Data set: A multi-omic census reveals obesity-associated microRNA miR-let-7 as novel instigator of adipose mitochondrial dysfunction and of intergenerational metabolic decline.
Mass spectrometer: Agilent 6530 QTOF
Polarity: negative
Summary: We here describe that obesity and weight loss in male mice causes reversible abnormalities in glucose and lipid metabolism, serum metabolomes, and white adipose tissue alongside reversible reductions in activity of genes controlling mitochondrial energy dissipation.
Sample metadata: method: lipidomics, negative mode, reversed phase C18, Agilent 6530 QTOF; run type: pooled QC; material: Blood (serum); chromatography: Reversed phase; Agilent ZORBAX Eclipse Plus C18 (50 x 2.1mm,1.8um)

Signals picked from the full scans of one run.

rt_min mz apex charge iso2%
11.14 240.096 1.9e3 - -
11.14 375.178 1.7e3 - -
11.14 212.098 1.2e3 - -
11.14 271.087 1.2e3 - -
11.15 241.217 1.6e3 - -
11.15 284.268 1.6e3 - -
11.15 139.008 1.4e3 - -
11.15 663.019 1.3e3 - -
11.15 306.220 1.3e3 - -
11.15 441.256 1.3e3 - -
11.16 376.101 2.6e3 - -
11.16 353.205 2.4e3 - -
11.16 288.016 2.4e3 - -
11.16 297.084 1.8e3 - -
11.16 220.999 1.7e3 - -
11.16 339.203 1.6e3 - -
11.16 415.306 1.5e3 - -
11.16 553.028 1.5e3 - -
11.16 403.120 1.4e3 - -
11.16 347.147 1.1e3 - -
11.16 948.991 1.1e3 - -
11.16 142.117 1.3e3 - -
11.16 381.373 1.2e3 - -
11.16 581.393 1.2e3 - -
11.17 217.121 2.5e3 - -
11.17 378.100 1.3e3 - -
11.17 381.232 1.3e3 - -
11.17 635.029 1.2e3 - -
11.18 155.028 1.8e3 - -
11.18 181.070 1.4e3 - -
11.18 274.963 1.3e3 - -
11.19 337.231 2.6e3 - -
11.19 225.027 2.4e3 - -
11.19 319.231 2.2e3 - -
11.19 367.358 1.7e3 - -
11.19 489.285 1.4e3 - -
11.19 365.266 1.3e3 - -
11.19 292.202 1.2e3 - -
11.20 446.203 2.8e3 - -
11.20 325.184 2.4e3 - -
11.20 358.997 1.9e3 - -
11.20 282.976 1.8e3 - -
11.20 339.199 1.6e3 - -
11.20 299.145 1.5e3 - -
11.20 604.998 1.3e3 - -
11.20 732.992 1.2e3 - -
11.20 309.174 3.2e3 - -
11.20 269.246 1.8e3 - -
11.20 367.007 1.2e3 - -
11.21 311.169 2.9e3 - -
11.21 100.998 2.1e3 - -
11.21 363.250 1.8e3 - -
11.22 449.004 2.2e3 - -
11.22 266.151 1.2e3 - -
11.22 102.936 1.2e3 - -
11.23 130.945 1.4e3 - -
11.23 294.180 1.3e3 - -
11.24 227.201 1.8e3 - -
11.24 441.254 1.5e3 - -
11.24 202.034 1.4e3 - -
11.24 958.969 1.2e3 - -
11.25 397.226 1.5e3 - -
11.25 297.244 1.2e3 - -
11.25 134.047 2.0e3 - -
11.25 581.027 1.4e3 - -
11.25 335.220 1.2e3 - -
11.26 308.005 1.2e3 - -
11.26 381.369 1.1e3 - -
11.27 381.227 1.4e3 - -
11.27 359.188 1.2e3 - -
11.27 629.017 1.1e3 - -
11.29 282.252 2.3e3 - -
11.29 297.151 1.6e3 - -
11.29 212.101 1.2e3 - -
11.30 421.157 2.4e3 - -
11.30 203.030 2.1e3 - -
11.30 181.068 1.3e3 - -
11.30 266.151 1.1e3 - -
11.30 128.035 1.1e3 - -
11.30 217.121 2.6e3 - -
11.30 520.968 2.0e3 - -
11.30 777.010 1.7e3 - -
11.30 474.403 1.3e3 - -
11.30 195.085 1.2e3 - -
11.31 352.214 1.7e3 - -
11.31 269.248 1.6e3 - -
11.31 553.033 1.4e3 - -
11.31 745.003 1.3e3 - -
11.31 378.097 1.2e3 - -
11.32 469.208 1.8e3 - -
11.32 225.025 1.6e3 - -
11.32 239.000 1.4e3 - -
11.32 306.218 1.2e3 - -
11.33 613.005 2.6e3 - -
11.33 449.003 1.7e3 - -
11.33 382.130 1.2e3 - -
11.33 233.029 1.1e3 - -
11.34 288.016 2.5e3 - -
11.34 358.999 1.8e3 - -
11.34 142.117 1.2e3 - -
11.34 976.960 1.2e3 - -
11.34 219.011 1.2e3 - -
11.35 155.006 2.8e3 - -
11.35 833.010 2.1e3 - -
11.35 687.004 1.4e3 - -
11.35 401.134 1.3e3 - -
11.35 130.943 1.3e3 - -
11.35 373.203 1.2e3 - -
11.35 711.012 1.2e3 - -
11.35 423.132 1.4e3 - -
11.36 528.449 1.1e3 - -
11.36 285.023 1.1e3 - -
11.37 219.006 1.6e3 - -
11.37 169.061 1.3e3 - -
11.38 271.088 1.1e3 - -
11.39 174.002 1.4e3 - -
11.39 139.006 1.3e3 - -
11.39 745.016 1.2e3 - -
11.39 540.001 1.1e3 - -
11.40 225.022 1.8e3 - -
11.40 930.979 1.1e3 - -
11.40 384.998 1.1e3 - -
11.40 297.082 1.5e3 - -
11.41 100.999 2.1e3 - -
11.41 449.008 1.8e3 - -
11.41 529.020 1.6e3 - -
11.41 225.999 1.2e3 - -
11.41 792.862 1.1e3 - -
11.42 367.008 1.3e3 - -
11.43 217.121 2.4e3 - -
11.43 240.098 1.7e3 - -
11.43 308.001 1.4e3 - -
11.43 156.028 1.1e3 - -
11.44 261.136 1.3e3 - -
11.45 472.011 1.4e3 - -
11.45 221.000 1.8e3 - -
11.46 101.017 1.8e3 - -
11.46 469.199 1.6e3 - -
11.46 160.060 1.2e3 - -
11.47 523.007 1.7e3 - -
11.47 240.096 1.7e3 - -
11.47 469.276 1.3e3 - -
11.47 827.009 1.2e3 - -
11.47 297.147 1.1e3 - -
11.49 155.028 1.9e3 - -
11.49 693.009 1.2e3 - -
11.49 958.965 1.1e3 - -
11.49 195.085 1.3e3 - -
11.49 227.202 1.3e3 - -
11.50 629.017 1.1e3 - -
11.50 636.014 1.1e3 - -
11.51 339.197 1.4e3 - -
11.51 130.945 1.1e3 - -
11.52 160.976 2.7e3 - -
11.52 358.997 2.0e3 - -
11.52 379.089 1.2e3 - -
11.52 381.231 1.2e3 - -
11.53 649.012 2.6e3 - -
11.53 551.216 1.4e3 - -
11.53 422.995 1.3e3 - -
11.53 297.086 1.3e3 - -
11.53 359.186 1.2e3 - -
11.54 284.269 1.3e3 - -
11.54 363.135 1.1e3 - -
11.54 217.121 2.3e3 - -
11.54 717.029 1.3e3 - -
11.54 169.060 1.2e3 - -
11.54 401.131 1.1e3 - -
11.56 225.022 1.9e3 - -
11.57 155.002 3.1e3 - -
11.57 253.032 2.1e3 - -
11.57 1079.982 1.8e3 - -
11.57 792.861 1.6e3 - -
11.58 159.077 2.5e3 - -
11.58 724.997 1.7e3 - -
11.58 656.885 1.4e3 - -
11.58 198.040 1.2e3 - -
11.58 657.018 1.2e3 - -
11.58 814.990 1.2e3 - -
11.58 381.225 1.1e3 - -
11.59 203.029 1.7e3 - -
11.59 233.030 1.3e3 - -
11.59 560.997 1.2e3 - -
11.59 297.082 1.4e3 - -
11.59 339.200 1.3e3 - -
11.59 1080.975 1.2e3 - -
11.59 717.036 1.1e3 - -
11.60 283.033 3.2e3 - -
11.60 301.009 1.6e3 - -
11.60 138.021 1.4e3 - -
11.60 909.003 1.2e3 - -
11.61 520.961 1.9e3 - -
11.61 220.999 1.8e3 - -
11.61 423.131 1.4e3 - -
11.61 381.165 1.2e3 - -
11.62 387.194 2.7e3 - -
11.62 195.086 1.1e3 - -
11.62 271.086 1.1e3 - -
11.62 382.134 1.1e3 - -
11.63 449.005 1.7e3 - -
